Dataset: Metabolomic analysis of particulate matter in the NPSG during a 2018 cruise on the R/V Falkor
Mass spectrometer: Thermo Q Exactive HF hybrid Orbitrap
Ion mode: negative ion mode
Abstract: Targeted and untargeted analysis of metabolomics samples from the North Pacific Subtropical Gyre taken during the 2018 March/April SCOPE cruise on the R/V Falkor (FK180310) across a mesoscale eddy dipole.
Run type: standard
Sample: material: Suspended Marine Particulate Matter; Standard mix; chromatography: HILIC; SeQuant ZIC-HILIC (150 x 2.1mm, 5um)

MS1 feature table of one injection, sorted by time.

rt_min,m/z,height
17.46,135.030,1.9e5
17.46,210.078,1.8e5
17.46,151.050,1.8e5
17.46,127.050,1.8e5
17.46,179.057,1.7e5
17.46,137.046,1.7e5
17.46,96.056,1.6e5
17.46,191.057,1.5e5
17.46,204.089,1.5e5
17.46,85.028,1.3e5
17.46,98.035,1.2e5
17.47,198.078,2.4e5
17.47,203.093,1.5e5
17.50,74.024,2.3e5
17.50,84.019,1.7e5
17.50,103.039,1.3e5
17.52,60.947,2.4e5
17.52,61.009,1.7e5
17.52,156.942,1.6e5
17.52,214.080,1.5e5
17.54,96.959,7.4e5
17.54,61.017,3.4e5
17.54,173.104,3.0e5
17.54,143.070,1.2e5
17.55,61.036,2.0e5
17.57,60.967,3.6e5
17.58,61.027,2.7e5
17.58,114.935,2.5e5
17.58,60.974,1.9e5
17.58,61.010,1.9e5
17.58,80.011,1.2e5
17.60,96.969,1.3e5
17.60,208.950,1.3e5
17.63,81.045,6.6e5
17.63,82.040,5.2e5
17.63,95.024,5.2e5
17.63,108.019,5.1e5
17.63,93.008,4.1e5
17.63,179.057,2.0e5
17.63,185.082,1.4e5
17.64,61.002,3.8e5
17.64,60.975,1.9e5
17.66,61.010,1.8e5
17.72,121.051,7.6e5
17.72,60.870,5.8e5
17.72,130.040,5.6e5
17.72,189.078,4.6e5
17.72,185.082,1.9e5
17.72,210.078,1.8e5
17.72,253.925,1.2e5
17.72,174.078,1.2e5
17.73,61.027,2.4e5
17.75,96.959,8.3e5
17.76,166.062,2.5e5
17.76,69.008,2.2e5
17.80,122.035,9.7e5
17.80,65.013,9.5e5
17.80,163.062,8.8e5
17.80,105.045,8.4e5
17.80,118.040,6.9e5
17.80,175.062,5.9e5
17.80,124.051,5.6e5
17.80,65.997,5.5e5
17.80,110.035,5.5e5
17.80,159.067,5.4e5
17.80,147.067,4.1e5
17.80,138.066,3.9e5
17.80,186.078,3.8e5
17.80,121.040,3.7e5
17.80,149.046,3.3e5
17.80,119.024,2.8e5
17.80,173.083,2.7e5
17.80,198.078,2.3e5
17.80,178.062,2.2e5
17.80,228.089,2.2e5
17.80,140.046,2.2e5
17.80,96.008,1.9e5
17.80,134.071,1.9e5
17.80,96.056,1.9e5
17.80,127.050,1.6e5
17.80,160.062,1.5e5
17.80,151.062,1.4e5
17.80,176.046,1.3e5
17.80,133.059,1.2e5
17.80,196.063,1.2e5
17.80,165.041,1.2e5
17.81,60.763,1.1e5
17.83,157.015,1.3e5
17.86,193.073,1.5e5
17.87,160.051,2.8e5
17.87,213.073,1.3e5
17.87,149.035,1.2e5
17.87,142.040,1.2e5
17.89,133.040,2.2e5
17.89,89.013,1.5e5
17.89,99.044,1.3e5
17.90,146.024,1.4e5
17.92,76.003,1.4e5
17.98,136.051,9.0e5
17.98,92.024,8.3e5
17.98,65.013,8.0e5
17.98,107.024,6.0e5
17.98,66.009,5.8e5
17.98,107.043,4.5e5
17.98,108.019,4.2e5
17.98,69.008,2.3e5
17.98,135.030,2.1e5
17.98,96.056,1.5e5
17.98,108.039,1.2e5
17.99,80.964,4.1e5
17.99,75.008,2.0e5
17.99,67.029,1.7e5
17.99,174.941,1.2e5
18.01,227.269,1.8e5
18.01,105.935,1.3e5
18.01,249.971,1.2e5
18.06,60.967,4.5e5
18.06,61.017,4.1e5
18.06,60.974,1.5e5
18.06,61.010,1.5e5
18.06,183.067,1.1e5
18.07,105.959,1.3e5
18.09,60.870,5.5e5
18.09,61.027,2.8e5
18.09,191.057,1.6e5
18.09,158.035,1.3e5
18.10,311.897,1.3e5
18.12,60.957,2.6e5
18.13,116.933,1.5e5
18.15,135.970,1.2e5
18.15,100.039,1.2e5
18.16,90.009,4.4e5
18.16,184.062,2.2e5
18.16,174.067,1.8e5
18.16,123.019,1.8e5
18.16,94.029,1.6e5
18.16,67.029,1.3e5
18.16,179.057,1.1e5
18.18,150.959,1.2e5
18.18,135.982,1.2e5
18.18,160.062,1.1e5
18.19,60.983,9.7e5
18.19,61.009,1.8e5
18.21,89.013,2.1e5
18.21,228.089,1.5e5
18.24,61.027,2.7e5
18.27,60.983,8.7e5
18.27,60.980,2.0e5
18.27,61.004,1.8e5
18.27,146.024,1.3e5
18.32,60.870,5.2e5
18.32,157.015,1.3e5
18.35,149.994,1.2e5
18.38,214.081,1.7e5
18.39,198.956,1.3e5
18.39,98.035,1.2e5
18.41,60.983,8.8e5
18.41,66.009,8.7e5
18.41,108.019,6.6e5
18.41,65.997,5.8e5
18.41,137.035,4.8e5
18.41,93.008,4.5e5
18.41,99.019,3.2e5
18.41,69.008,3.0e5
18.41,116.024,2.5e5
18.41,94.029,2.2e5
18.41,108.056,2.2e5
18.41,84.019,2.2e5
18.41,127.050,2.1e5
18.41,160.062,1.9e5
18.41,104.024,1.8e5
18.41,193.073,1.8e5
18.41,179.057,1.8e5
18.41,174.078,1.7e5
18.41,61.010,1.7e5
18.41,76.003,1.5e5
18.41,119.060,1.5e5
18.41,176.046,1.4e5
18.41,158.035,1.1e5
18.45,135.019,1.2e5
18.51,140.046,3.2e5
18.51,67.029,2.3e5
18.51,184.062,1.9e5
18.51,84.008,1.7e5
18.51,191.093,1.6e5
18.51,180.077,1.5e5
18.51,135.067,1.5e5
18.51,158.046,1.3e5
18.51,133.059,1.2e5
18.51,72.992,1.1e5
18.53,80.964,3.8e5
18.53,105.959,1.2e5
18.58,65.013,9.8e5
18.58,107.037,1.2e5
18.59,60.967,2.4e5
18.61,148.961,5.3e5
18.61,61.036,1.3e5
18.61,96.969,1.3e5
18.64,61.003,2.0e5
18.64,228.089,1.5e5
